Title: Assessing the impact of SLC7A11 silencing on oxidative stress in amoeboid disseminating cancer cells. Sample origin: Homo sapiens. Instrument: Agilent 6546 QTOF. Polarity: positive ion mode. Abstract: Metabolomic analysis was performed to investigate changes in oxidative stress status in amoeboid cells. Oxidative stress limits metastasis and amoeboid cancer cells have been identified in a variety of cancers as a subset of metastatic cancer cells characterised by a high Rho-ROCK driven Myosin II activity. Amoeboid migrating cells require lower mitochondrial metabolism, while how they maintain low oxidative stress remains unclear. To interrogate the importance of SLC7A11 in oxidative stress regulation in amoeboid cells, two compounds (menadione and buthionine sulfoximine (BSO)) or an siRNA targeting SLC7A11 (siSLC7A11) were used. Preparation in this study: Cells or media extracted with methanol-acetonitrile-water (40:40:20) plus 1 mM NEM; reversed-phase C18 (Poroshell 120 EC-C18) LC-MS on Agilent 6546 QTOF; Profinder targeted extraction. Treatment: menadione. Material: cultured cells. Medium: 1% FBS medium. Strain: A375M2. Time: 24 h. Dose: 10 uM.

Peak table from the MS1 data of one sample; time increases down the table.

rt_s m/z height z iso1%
8 955.697 7.1e3 1 51
8 428.224 6.2e3 - -
9 413.264 2.2e4 1 25
9 927.666 2.0e4 1 60
10 288.920 1.3e4 - -
11 574.458 1.8e4 1 43
11 282.903 1.6e4 - -
11 271.210 8.1e3 - -
11 101.106 7.2e3 - -
11 334.912 6.9e3 - -
11 480.845 6.4e3 - -
11 266.925 6.0e3 - -
12 339.371 1.9e4 1 26
12 328.895 1.4e4 - -
12 412.860 7.9e3 - -
13 344.873 2.9e4 - -
13 110.008 2.5e4 - -
13 143.996 2.4e4 - -
13 474.831 1.5e4 - -
13 128.018 1.4e4 - -
13 458.852 1.2e4 - -
13 126.966 1.0e4 - -
13 218.908 8.5e3 - -
13 170.926 8.1e3 - -
13 232.889 7.9e3 - -
13 599.361 7.9e3 1 52
13 182.961 7.1e3 - -
13 385.169 6.9e3 - -
13 125.985 5.1e3 - -
14 162.972 1.6e4 - -
14 100.956 7.8e3 - -
15 140.001 1.9e4 - -
15 186.006 1.3e4 - -
15 113.946 6.0e3 - -
15 162.982 5.1e3 - -
20 124.086 8.5e3 - -
25 174.877 8.8e3 - -
25 220.882 5.5e3 - -
27 143.153 1.4e4 - -
28 328.268 1.5e4 - -
29 160.179 2.3e4 - -
30 129.137 1.4e4 - -
30 203.222 5.9e3 - -
31 112.111 9.8e3 - -
31 127.130 7.0e3 - -
32 120.935 2.4e4 - -
32 204.887 1.1e4 - -
33 243.897 6.8e3 - -
35 288.840 5.7e3 - -
36 117.930 1.9e4 - -
38 298.868 2.1e4 - -
38 126.935 1.5e4 - -
38 282.891 8.3e3 1 24
39 101.949 2.1e4 - -
39 118.946 9.6e3 - -
39 252.863 8.2e3 - -
41 450.807 9.0e3 - -
41 218.888 8.2e3 - -
41 258.880 6.1e3 - -
42 109.942 6.7e3 - -
42 456.823 5.9e3 - -
44 196.915 1.3e4 - -
44 100.963 5.3e3 - -
46 218.909 1.0e4 - -
48 436.819 5.8e3 - -
48 374.914 5.2e3 - -
49 434.842 1.3e4 - -
49 226.896 8.2e3 - -
49 510.824 7.3e3 - -
49 380.865 5.3e3 - -
49 634.763 5.1e3 - -
51 590.800 1.8e4 - -
51 278.905 1.6e4 - -
51 207.922 1.6e4 - -
51 420.854 1.3e4 - -
52 302.890 2.2e4 - -
52 358.880 1.1e4 - -
52 296.915 5.8e3 - -
53 200.928 2.8e4 - -
54 574.832 1.2e4 - -
54 314.877 1.0e4 - -
54 612.780 7.9e3 - -
54 306.888 6.2e3 - -
55 198.917 1.5e4 - -
55 228.922 1.3e4 - -
55 152.907 6.7e3 - -
55 750.793 6.0e3 - -
56 414.837 3.2e4 1 7
56 396.827 1.0e4 - -
56 443.790 7.8e3 - -
57 398.872 3.0e4 1 5
57 214.926 1.8e4 - -
57 402.859 6.6e3 - -
57 200.936 6.1e3 - -
58 766.763 8.9e3 - -
58 788.740 6.5e3 - -
58 200.899 5.2e3 - -
59 136.061 6.8e3 - -
59 199.934 6.0e3 - -
59 922.024 5.4e3 - -
59 197.923 5.4e3 - -
60 552.854 2.5e4 - -
60 596.813 6.1e3 - -
61 118.927 8.1e3 - -
62 626.768 6.0e3 - -
62 603.780 5.4e3 - -
63 788.744 5.8e3 - -
63 206.928 5.5e3 - -
67 604.789 1.2e4 - -
68 410.816 6.5e3 - -
69 116.940 2.9e4 - -
69 428.826 2.4e4 - -
69 394.850 5.9e3 - -
70 610.804 1.1e4 - -
70 449.808 5.1e3 - -
71 239.965 1.0e4 - -
71 786.767 8.4e3 - -
71 418.877 6.4e3 - -
71 123.054 5.4e3 - -
72 427.825 1.1e4 - -
73 405.844 1.8e4 - -
73 619.752 7.1e3 1 22
73 802.730 6.0e3 - -
74 922.003 1.5e4 1 24
74 202.923 1.1e4 - -
75 603.787 7.9e3 - -
75 1116.713 7.3e3 - -
75 594.837 6.4e3 - -
75 779.742 5.3e3 - -
76 770.800 5.8e3 - -
76 750.798 5.7e3 - -
77 588.822 2.2e4 - -
77 962.728 6.9e3 - -
77 354.858 5.7e3 - -
78 946.763 6.1e3 - -
78 1298.675 5.1e3 - -
79 126.054 2.0e4 - -
79 942.725 5.3e3 - -
80 252.142 1.2e4 - -
81 955.705 5.3e3 - -
82 1147.641 5.1e3 1 35
83 728.817 1.0e4 - -
83 1080.761 6.7e3 - -
83 103.955 5.5e3 - -
83 955.713 5.1e3 - -
84 1118.691 5.7e3 - -
85 904.780 8.9e3 - -
86 581.806 2.4e4 1 15
86 354.936 5.3e3 - -
87 918.767 2.8e4 1 8
87 757.769 7.9e3 - -
87 933.731 7.0e3 1 25
87 1606.652 6.4e3 - -
87 1232.737 5.3e3 - -
88 1109.694 8.2e3 - -
89 178.974 1.3e4 - -
90 1078.763 2.7e4 1 16
90 1254.727 1.8e4 - -
90 1452.668 1.0e4 1 25
90 1056.783 1.0e4 - -
90 904.797 6.0e3 - -
91 112.954 7.0e3 - -
92 528.895 3.0e4 - -
92 507.999 1.7e4 1 16
92 1430.689 9.3e3 1 21
92 1080.741 8.6e3 - -
93 880.821 1.3e4 - -
93 1446.654 6.0e3 - -
93 353.936 5.7e3 - -
93 1644.592 5.5e3 1 24
94 902.800 2.8e4 - -
94 704.858 1.5e4 - -
94 1270.693 1.1e4 - -
94 140.957 9.7e3 - -
96 1232.747 5.8e3 - -
97 1644.596 5.6e3 - -
98 110.939 1.2e4 - -
98 1484.601 5.8e3 - -
98 1628.629 5.8e3 1 28
100 1292.672 1.8e4 - -
101 1094.730 2.6e4 - -
101 1468.635 1.2e4 - -
101 568.845 7.8e3 - -
102 1484.622 5.4e3 - -
103 198.961 2.3e4 - -
104 1116.708 2.2e4 - -
104 1276.706 1.5e4 1 13
106 728.830 5.8e3 - -
107 1100.743 1.8e4 - -
107 1298.686 5.7e3 - -
109 924.781 1.9e4 - -
109 567.845 7.3e3 - -
109 551.868 7.1e3 - -
109 1080.765 5.7e3 - -
109 1474.644 5.6e3 - -
110 1490.615 6.7e3 1 28
111 748.819 1.8e4 - -
112 1452.686 5.8e3 1 22
113 1474.655 5.2e3 - -
115 104.106 5.3e3 - -
